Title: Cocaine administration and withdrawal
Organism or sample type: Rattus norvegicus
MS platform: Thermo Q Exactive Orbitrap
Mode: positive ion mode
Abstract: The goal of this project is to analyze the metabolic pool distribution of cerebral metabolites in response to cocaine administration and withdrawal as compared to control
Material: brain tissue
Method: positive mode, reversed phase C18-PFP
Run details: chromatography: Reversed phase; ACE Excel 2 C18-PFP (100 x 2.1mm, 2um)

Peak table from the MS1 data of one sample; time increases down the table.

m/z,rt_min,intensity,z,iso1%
178.2,0.64,1.8e5,-,-
175.2,0.64,7.7e6,1,9
156.1,0.64,2.1e6,1,8
164.1,0.64,2.1e5,-,-
246.3,0.64,1.4e5,-,-
104.2,0.65,1.6e6,1,7
170.2,0.65,6.8e5,1,13
222.1,0.65,6.0e5,-,-
206.2,0.65,3.5e5,-,-
358.1,0.65,2.7e5,-,-
318.2,0.65,1.4e5,-,-
90.1,0.66,6.2e6,1,4
106.1,0.66,8.5e5,-,-
367.2,0.66,7.7e5,1,11
142.1,0.66,5.3e5,1,15
133.1,0.66,5.2e5,-,-
329.8,0.66,3.3e5,1,15
324.9,0.66,3.1e5,-,-
126.1,0.66,2.5e5,-,-
308.9,0.66,1.7e5,-,-
184.1,0.66,9.8e6,1,6
147.1,0.66,7.7e6,-,-
216.1,0.66,6.8e5,1,11
398.9,0.66,3.0e5,1,13
134.2,0.66,1.8e5,-,-
130.2,0.66,1.7e5,-,-
258.2,0.67,6.4e6,1,9
162.2,0.67,4.5e6,1,11
120.1,0.67,1.0e6,-,-
132.2,0.67,3.4e5,-,-
148.1,0.68,7.1e6,1,7
198.1,0.69,9.4e5,1,9
334.8,0.69,4.8e5,1,10
327.7,0.69,3.0e5,-,-
170.1,0.69,5.8e5,-,-
121.2,0.69,3.9e5,1,6
349.9,0.69,2.9e5,1,21
356.9,0.69,2.4e5,-,-
202.0,0.69,2.3e5,-,-
332.1,0.69,1.5e5,-,-
166.1,0.70,1.5e6,1,8
169.2,0.70,4.5e5,-,-
285.2,0.70,2.8e5,-,-
248.1,0.70,2.4e5,1,13
241.0,0.70,2.0e5,1,12
194.9,0.70,1.7e5,-,-
367.7,0.70,1.6e5,1,31
342.8,0.70,1.6e5,1,31
286.0,0.71,8.0e5,1,10
278.9,0.71,7.9e5,1,8
205.2,0.71,4.0e5,-,-
309.1,0.71,1.8e5,-,-
440.8,0.72,4.7e5,1,13
146.2,0.72,3.6e5,-,-
173.1,0.72,2.2e5,-,-
99.1,0.72,1.8e5,-,-
145.2,0.72,1.7e5,-,-
360.0,0.73,6.2e5,1,14
222.0,0.73,5.4e5,1,14
153.0,0.73,4.5e5,-,-
127.2,0.73,3.7e5,1,6
782.8,0.73,3.6e5,1,38
191.1,0.73,2.9e5,1,7
310.1,0.73,2.1e5,1,14
684.1,0.73,2.1e5,-,-
514.9,0.73,1.9e5,1,28
666.9,0.73,1.6e5,1,25
302.0,0.73,1.5e5,1,16
93.1,0.73,1.7e7,1,3
185.0,0.73,2.7e6,1,7
104.2,0.73,1.4e6,1,6
110.2,0.73,1.3e6,-,-
124.9,0.73,1.2e6,-,-
684.9,0.73,1.1e6,1,31
701.8,0.73,3.8e5,1,23
325.0,0.73,2.0e5,1,17
175.2,0.73,1.6e5,-,-
111.0,0.74,1.5e6,-,-
203.2,0.75,1.4e6,1,14
207.8,0.75,5.1e5,1,10
457.9,0.75,4.4e5,1,18
207.0,0.75,2.0e5,-,-
116.1,0.76,3.0e7,1,5
230.9,0.76,2.4e6,1,13
336.9,0.76,2.6e5,-,-
176.0,0.76,1.8e5,-,-
124.2,0.78,1.7e5,-,-
198.1,0.79,1.5e5,1,23
272.0,0.81,1.7e6,1,12
508.8,0.81,1.1e6,1,21
525.6,0.81,5.0e5,1,13
508.2,0.81,2.1e5,-,-
758.7,0.82,4.9e5,1,33
775.8,0.82,1.9e5,-,-
175.2,0.83,1.6e6,1,10
522.0,0.83,1.2e6,1,18
504.7,0.83,4.1e5,1,24
486.8,0.83,3.8e5,1,21
168.1,0.84,1.9e5,-,-
255.1,0.86,2.4e6,1,12
150.1,0.89,1.2e6,1,11
666.8,0.90,1.1e6,1,27
683.9,0.90,9.1e5,1,28
666.1,0.91,1.5e5,-,-
278.1,0.92,9.6e5,1,14
160.2,0.93,3.5e5,1,16
416.8,0.94,2.1e5,1,17
434.0,0.95,3.1e5,1,20
145.1,0.95,2.4e5,-,-
136.2,0.95,2.1e5,1,19
683.9,0.95,7.5e5,1,24
666.2,0.95,1.9e5,-,-
174.1,0.95,1.6e5,-,-
666.8,0.96,6.7e5,1,27
118.1,0.97,3.4e7,1,4
784.0,0.97,9.7e5,1,33
234.9,0.98,9.5e5,1,12
234.2,0.98,1.8e5,-,-
178.0,0.98,1.5e5,-,-
244.1,1.00,3.7e5,1,13
146.2,1.00,9.2e5,1,9
130.2,1.04,2.3e5,-,-
845.3,1.05,1.6e5,-,-
189.1,1.05,2.8e5,1,11
828.2,1.06,3.1e5,-,-
828.9,1.07,1.3e6,1,31
845.9,1.07,1.1e6,1,33
256.1,1.09,1.5e5,1,18
170.1,1.09,7.1e6,1,8
204.2,1.09,1.9e5,-,-
998.0,1.10,4.6e5,1,40
130.2,1.11,2.5e5,1,18
169.1,1.12,1.3e6,-,-
336.8,1.12,6.5e5,1,15
504.4,1.12,3.4e5,1,19
176.1,1.12,3.0e5,1,11
672.6,1.12,1.5e5,-,-
124.1,1.13,9.7e5,-,-
153.1,1.14,2.4e7,1,6
304.7,1.14,2.4e5,1,11
488.6,1.14,2.1e5,1,11
150.1,1.14,2.4e6,1,9
198.1,1.14,2.4e6,1,11
533.5,1.14,2.3e5,-,-
102.2,1.15,2.4e5,-,-
990.9,1.16,4.4e5,1,51
149.1,1.16,2.0e5,-,-
280.1,1.16,4.8e6,1,13
137.1,1.16,8.9e5,1,8
123.1,1.16,1.9e5,-,-
230.2,1.16,1.9e5,1,15
114.2,1.17,7.6e5,1,8
93.1,1.18,1.2e6,1,4
166.1,1.23,2.4e5,-,-
282.2,1.23,1.8e5,-,-
658.0,1.23,2.3e5,-,-
756.7,1.24,2.9e5,-,-
828.6,1.25,3.7e5,-,-
747.6,1.25,3.7e5,1,22
739.7,1.25,1.9e5,1,18
756.2,1.25,1.7e5,-,-
739.1,1.26,5.3e5,-,-
819.9,1.26,5.1e5,1,53
316.2,1.26,3.1e5,1,22
346.2,1.26,1.5e5,1,20
837.3,1.26,2.5e5,1,35
909.6,1.26,2.5e5,1,74
909.9,1.27,5.2e5,-,-
901.8,1.27,3.3e5,-,-
901.0,1.27,3.2e5,-,-
918.3,1.27,2.1e5,1,28
990.6,1.27,1.9e5,-,-
999.2,1.27,1.5e5,-,-
982.0,1.28,2.4e5,1,74
202.2,1.28,2.3e5,1,17
991.3,1.28,2.2e5,1,12
259.1,1.29,4.4e5,1,12
153.1,1.29,4.0e5,1,8
312.1,1.29,2.0e5,1,19
348.1,1.29,3.6e5,1,14
124.1,1.29,2.5e5,-,-
107.2,1.29,1.7e5,1,9
332.1,1.29,1.6e5,-,-
130.1,1.30,6.7e5,1,12
162.0,1.30,2.3e5,-,-
332.0,1.30,1.5e5,-,-
225.1,1.31,6.1e6,1,11
353.7,1.31,2.4e5,1,23
368.9,1.31,1.5e5,1,33
241.2,1.31,4.1e5,1,18
223.1,1.31,3.5e5,-,-
222.2,1.32,2.4e5,-,-
288.7,1.32,2.0e5,-,-
233.2,1.33,4.0e5,1,13
374.2,1.33,2.1e5,-,-
190.1,1.33,1.9e5,1,14
488.7,1.34,7.1e5,1,21
488.0,1.34,1.5e5,-,-
186.1,1.34,6.6e6,1,10
429.8,1.34,1.3e6,1,15
374.9,1.34,2.0e5,-,-
330.0,1.34,1.7e5,-,-
425.7,1.35,2.7e5,1,20
429.1,1.35,1.9e5,-,-
371.0,1.35,1.5e5,1,17
182.1,1.36,2.6e6,1,11
245.1,1.36,1.4e6,1,13
118.2,1.37,6.4e5,-,-
196.1,1.38,6.2e5,1,12
181.2,1.38,1.4e5,-,-
119.1,1.39,6.6e5,1,7
136.1,1.39,3.2e5,-,-
238.2,1.40,8.2e5,1,14
145.2,1.41,6.8e5,-,-
386.0,1.41,2.6e5,-,-
164.1,1.42,1.6e5,-,-
135.1,1.44,1.5e5,-,-
468.4,1.46,5.6e5,1,11
312.7,1.46,5.2e5,-,-
423.9,1.46,2.1e5,1,19
252.2,1.46,2.6e5,1,19
538.0,1.47,3.4e5,1,23
276.0,1.47,2.5e5,1,19
262.1,1.47,1.8e5,-,-
132.1,1.48,2.6e7,1,6
262.8,1.48,1.1e6,1,11
86.2,1.48,2.7e5,1,11
284.1,1.50,1.7e6,1,12
551.8,1.50,1.2e6,1,22
551.0,1.50,1.4e5,-,-
269.0,1.51,3.3e6,1,13
536.9,1.51,3.0e6,1,25
536.2,1.51,3.5e5,-,-
402.7,1.51,1.1e6,1,19
698.8,1.51,1.5e5,-,-
135.1,1.52,2.7e7,1,7
399.8,1.52,4.1e5,1,19
89.2,1.52,2.2e5,-,-
265.8,1.53,1.0e6,1,15
265.1,1.53,1.6e5,-,-
132.2,1.53,2.2e7,1,6
262.8,1.53,7.3e5,-,-
86.2,1.53,2.1e5,-,-
159.1,1.57,4.8e5,1,9
126.2,1.59,3.1e5,1,15
310.2,1.59,2.9e5,1,23
455.9,1.59,1.7e5,1,11
294.1,1.61,3.6e6,1,15
180.2,1.61,5.2e5,-,-
371.1,1.63,4.0e5,1,19
288.1,1.63,3.2e5,1,18
285.0,1.64,2.2e5,1,22
145.2,1.65,4.1e5,-,-
183.1,1.67,2.7e5,-,-
198.1,1.69,3.5e5,1,16
348.1,1.71,1.6e5,1,23
209.1,1.75,5.9e6,1,12
416.8,1.75,1.5e5,-,-
249.1,1.76,1.5e5,-,-
414.0,1.85,2.1e5,-,-
239.1,1.85,1.7e5,1,18
360.1,1.86,4.5e5,1,20
174.2,1.87,2.1e7,1,9
347.0,1.87,6.4e5,1,18
173.3,1.88,7.4e5,-,-
247.1,1.88,4.5e5,1,12
338.8,1.88,1.9e5,1,22
166.1,1.89,2.1e7,1,10
330.8,1.89,7.3e5,-,-
441.6,1.89,2.2e5,1,30
277.1,1.89,1.7e5,1,25
120.2,1.89,1.7e5,-,-
198.1,1.90,3.9e6,1,10
328.1,1.93,1.4e6,1,17
360.2,1.93,3.1e5,-,-
520.0,1.97,7.5e5,1,23
269.1,1.98,1.0e6,1,14
196.1,1.98,3.5e5,1,13
133.1,2.00,1.5e5,-,-
249.2,2.01,6.0e5,1,18
593.9,2.03,1.7e5,1,29
220.2,2.03,3.9e6,1,11
384.2,2.03,2.5e5,1,19
460.9,2.03,1.9e5,1,21
438.7,2.03,1.8e5,-,-
358.0,2.06,1.2e6,1,22
375.0,2.06,7.2e5,1,17
714.9,2.06,2.2e5,1,39
316.3,2.07,1.6e5,1,19
189.2,2.10,2.1e5,1,17
418.1,2.10,1.5e5,-,-
375.8,2.13,2.9e5,-,-
469.4,2.14,9.7e5,-,-
625.9,2.14,3.1e5,-,-
625.2,2.14,3.3e5,-,-
403.1,2.14,1.6e5,1,29
162.1,2.16,1.5e5,-,-
316.2,2.17,1.5e5,1,22
367.1,2.20,9.4e5,1,20
210.1,2.22,1.4e7,1,12
196.1,2.22,9.4e5,1,12
419.0,2.22,6.1e5,1,36
405.0,2.22,3.7e5,1,24
418.3,2.22,2.0e5,-,-
209.2,2.22,1.3e6,-,-
413.9,2.23,5.1e5,1,29
301.4,2.23,3.4e5,1,25
399.9,2.23,2.4e5,1,18
413.1,2.23,2.3e5,-,-
188.1,2.24,3.6e5,1,14
707.1,2.24,1.4e5,-,-
205.1,2.24,3.0e7,1,11
408.9,2.24,2.6e6,1,20
288.2,2.25,2.8e5,1,16
223.2,2.25,1.4e5,-,-
301.3,2.32,9.0e5,1,26
459.6,2.32,3.1e5,-,-
612.4,2.32,2.2e5,-,-
368.0,2.32,1.5e5,-,-
253.3,2.35,1.7e5,1,22
130.2,2.38,3.0e6,1,10
626.1,2.45,1.9e5,-,-
626.6,2.45,1.5e5,1,17
262.2,2.46,1.5e5,1,18
114.2,2.47,3.4e5,1,12
300.1,2.47,3.0e5,-,-
375.1,2.47,1.7e5,1,25
224.1,2.47,2.5e5,1,17
596.3,2.48,5.1e5,-,-
477.2,2.48,2.2e5,1,7
261.2,2.49,1.5e5,-,-
354.1,2.49,1.9e5,1,23
359.4,2.50,1.6e5,-,-
227.2,2.51,2.5e5,-,-
197.1,2.55,5.9e5,-,-
198.1,2.55,2.0e5,-,-
416.1,2.56,5.8e5,1,23
552.7,2.56,3.1e5,-,-
170.2,2.57,1.7e6,1,13
187.0,2.57,4.8e5,1,19
359.1,2.57,3.1e5,-,-
536.3,2.57,2.7e5,1,21
360.1,2.57,2.1e5,1,33
337.9,2.57,1.9e5,-,-
169.2,2.57,7.8e6,-,-
597.7,2.57,1.7e5,-,-
191.2,2.57,1.5e5,-,-
168.3,2.58,1.5e6,-,-
352.9,2.58,7.9e5,1,25
352.0,2.58,3.6e5,-,-
573.8,2.58,2.6e5,-,-
574.9,2.58,1.6e5,1,56
374.9,2.58,1.6e5,1,39
185.1,2.59,8.3e6,1,22
368.8,2.59,2.7e6,1,20
201.9,2.59,1.2e6,1,11
150.2,2.59,2.3e5,-,-
207.1,2.59,2.0e5,-,-
385.2,2.59,1.4e5,-,-
190.1,2.60,7.4e5,-,-
368.0,2.60,6.3e5,-,-
261.2,2.60,3.1e5,1,16
390.9,2.60,2.6e5,1,32
201.3,2.60,2.3e5,-,-
592.0,2.60,1.8e5,-,-
531.7,2.62,3.0e5,-,-
399.0,2.62,2.9e5,-,-
524.0,2.62,1.7e5,-,-
401.8,2.63,2.1e5,1,34
453.8,2.64,1.8e5,-,-
755.7,2.64,1.6e5,-,-
415.7,2.64,2.7e6,1,18
567.0,2.64,5.4e5,-,-
831.0,2.64,3.2e5,1,35
755.3,2.64,2.3e5,1,54
357.0,2.65,2.4e6,1,20
414.0,2.65,3.5e5,-,-
344.2,2.66,3.9e5,1,17
235.2,2.68,1.2e6,1,16
627.8,2.68,2.7e5,1,12
705.8,2.68,1.6e5,-,-
488.7,2.70,2.2e5,-,-
267.9,2.70,2.0e5,1,20
251.1,2.70,1.9e5,1,15
302.3,2.72,2.5e5,1,23
362.0,2.73,3.9e6,1,17
364.1,2.73,1.3e6,1,19
200.1,2.74,4.1e7,1,9
202.1,2.74,1.2e7,1,10
398.7,2.74,1.1e6,1,35
400.8,2.74,6.2e5,1,31
559.5,2.74,4.0e5,-,-
398.1,2.74,2.3e5,-,-
154.2,2.74,1.9e5,-,-
699.0,2.75,7.5e5,-,-
931.4,2.75,2.9e5,1,47
874.9,2.75,1.4e6,-,-
559.1,2.75,1.8e5,-,-
875.6,2.76,7.6e5,-,-
438.1,2.76,2.0e5,1,21
